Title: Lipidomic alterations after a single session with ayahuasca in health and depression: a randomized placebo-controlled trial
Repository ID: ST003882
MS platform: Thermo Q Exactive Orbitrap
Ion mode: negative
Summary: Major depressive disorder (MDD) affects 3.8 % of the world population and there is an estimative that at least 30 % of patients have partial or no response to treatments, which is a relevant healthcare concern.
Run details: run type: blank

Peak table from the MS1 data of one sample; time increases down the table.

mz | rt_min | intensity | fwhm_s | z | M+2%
835.3912 | 1.20 | 3.6e5 | 6 | 1 | -
140.9715 | 1.20 | 2.6e5 | 23 | - | -
410.1617 | 1.20 | 1.5e5 | 8 | - | -
114.9363 | 1.20 | 1.3e5 | 31 | - | -
407.1869 | 1.22 | 1.1e5 | 7 | - | -
394.9024 | 1.22 | 8.4e4 | 7 | - | -
187.1339 | 1.23 | 1.2e5 | 59 | - | -
401.2177 | 1.23 | 8.4e4 | 39 | - | -
445.1866 | 1.24 | 4.7e5 | 4 | 1 | -
695.2993 | 1.24 | 3.2e5 | 5 | 1 | 35
477.2490 | 1.24 | 2.1e5 | 4 | - | -
127.0400 | 1.24 | 1.5e5 | 21 | - | -
396.8761 | 1.24 | 1.5e5 | 40 | - | -
172.9655 | 1.24 | 1.1e5 | 36 | - | -
169.9357 | 1.24 | 8.8e4 | 10 | - | -
319.0337 | 1.24 | 8.1e4 | 12 | - | -
254.9065 | 1.25 | 1.1e5 | 21 | - | -
375.1662 | 1.25 | 9.8e4 | 10 | - | -
275.9711 | 1.25 | 9.5e4 | 39 | - | -
249.1496 | 1.27 | 7.9e4 | 23 | - | -
146.9737 | 1.28 | 1.0e5 | 31 | - | -
175.0975 | 1.28 | 1.0e5 | 95 | - | -
142.0121 | 1.28 | 8.4e4 | 58 | - | -
519.2598 | 1.29 | 1.2e5 | 7 | - | -
141.0627 | 1.31 | 2.2e5 | 4 | - | -
336.8937 | 1.31 | 8.5e4 | 21 | - | -
631.3918 | 1.33 | 2.6e5 | 4 | - | -
172.9497 | 1.33 | 1.1e5 | 9 | - | -
231.9434 | 1.33 | 1.0e5 | 22 | - | -
537.3464 | 1.33 | 9.0e4 | 25 | - | -
434.8863 | 1.34 | 1.1e5 | 9 | - | -
146.9605 | 1.35 | 2.0e5 | 23 | - | -
330.9016 | 1.36 | 2.3e5 | 24 | - | -
142.9751 | 1.36 | 2.2e5 | 18 | - | -
270.9349 | 1.36 | 2.0e5 | 12 | - | -
737.3089 | 1.36 | 1.0e5 | 4 | - | -
761.3545 | 1.37 | 4.1e5 | 6 | 1 | 13
238.9939 | 1.37 | 2.8e5 | 15 | - | -
412.9046 | 1.37 | 2.1e5 | 16 | - | -
402.9996 | 1.37 | 1.4e5 | 17 | - | -
490.8279 | 1.37 | 9.7e4 | 7 | - | -
320.9969 | 1.39 | 3.2e5 | 13 | - | -
162.9398 | 1.39 | 1.7e5 | 13 | - | -
352.9379 | 1.39 | 1.2e5 | 22 | - | -
374.9197 | 1.39 | 8.2e4 | 17 | - | -
140.9733 | 1.40 | 2.1e5 | 12 | - | -
764.3292 | 1.40 | 1.4e5 | 6 | 1 | -
494.9074 | 1.40 | 8.5e4 | 18 | - | -
430.8606 | 1.41 | 1.5e5 | 22 | - | -
625.1632 | 1.41 | 1.2e5 | 4 | - | -
125.9001 | 1.41 | 1.1e5 | 12 | - | -
408.8788 | 1.41 | 9.8e4 | 21 | - | -
533.2755 | 1.42 | 3.8e5 | 6 | 1 | -
146.9191 | 1.42 | 9.0e4 | 4 | - | -
193.0868 | 1.42 | 8.2e4 | 21 | - | -
122.0248 | 1.42 | 8.1e4 | 28 | - | -
130.0955 | 1.44 | 7.9e4 | 7 | - | -
146.9598 | 1.45 | 2.2e5 | 76 | - | -
689.1766 | 1.45 | 1.6e5 | 4 | - | -
145.0869 | 1.45 | 1.0e5 | 77 | - | -
169.9359 | 1.45 | 7.9e4 | 21 | - | -
753.1886 | 1.46 | 1.0e5 | 4 | - | -
436.8578 | 1.46 | 8.2e4 | 35 | - | -
397.2051 | 1.47 | 2.1e5 | 4 | - | -
317.1603 | 1.47 | 1.2e5 | 19 | - | -
440.9489 | 1.47 | 8.0e4 | 7 | - | -
118.9695 | 1.48 | 2.2e5 | 84 | - | -
549.2943 | 1.48 | 1.7e5 | 5 | - | -
141.0263 | 1.48 | 1.3e5 | 41 | - | -
243.1600 | 1.50 | 8.3e4 | 12 | - | -
171.0199 | 1.51 | 8.9e4 | 49 | - | -
141.0618 | 1.53 | 2.3e5 | 6 | - | -
499.1712 | 1.53 | 1.7e5 | 6 | - | -
467.3126 | 1.54 | 1.3e5 | 6 | - | -
431.1836 | 1.54 | 1.3e5 | 4 | - | -
131.0614 | 1.54 | 7.9e4 | 20 | - | -
113.0245 | 1.56 | 1.1e5 | 122 | - | -
182.0458 | 1.56 | 1.0e5 | 7 | - | -
233.1033 | 1.57 | 4.7e5 | 4 | - | -
293.1247 | 1.57 | 2.2e5 | 4 | - | -
229.1443 | 1.57 | 7.8e4 | 72 | - | -
141.0115 | 1.58 | 4.5e5 | 15 | - | -
337.9650 | 1.58 | 7.9e4 | 7 | - | -
290.9058 | 1.58 | 7.8e4 | 26 | - | -
142.0228 | 1.61 | 8.1e4 | 5 | - | -
112.0016 | 1.62 | 1.4e5 | 10 | - | -
213.1133 | 1.62 | 7.9e4 | 26 | - | -
345.1552 | 1.63 | 8.3e4 | 54 | - | -
158.9389 | 1.64 | 9.4e4 | 11 | - | -
212.9284 | 1.66 | 8.6e4 | 8 | - | -
146.9739 | 1.68 | 9.3e4 | 40 | - | -
141.0114 | 1.69 | 4.0e5 | 16 | - | -
183.0047 | 1.70 | 1.0e5 | 45 | - | -
357.9744 | 1.72 | 7.9e4 | 55 | - | -
130.9922 | 1.73 | 4.6e5 | 7 | - | -
125.0431 | 1.73 | 3.4e5 | 7 | - | -
144.0277 | 1.73 | 2.5e5 | 5 | - | -
175.9542 | 1.73 | 1.1e5 | 61 | - | -
394.9023 | 1.73 | 9.2e4 | 15 | - | -
327.1807 | 1.74 | 8.3e4 | 50 | - | -
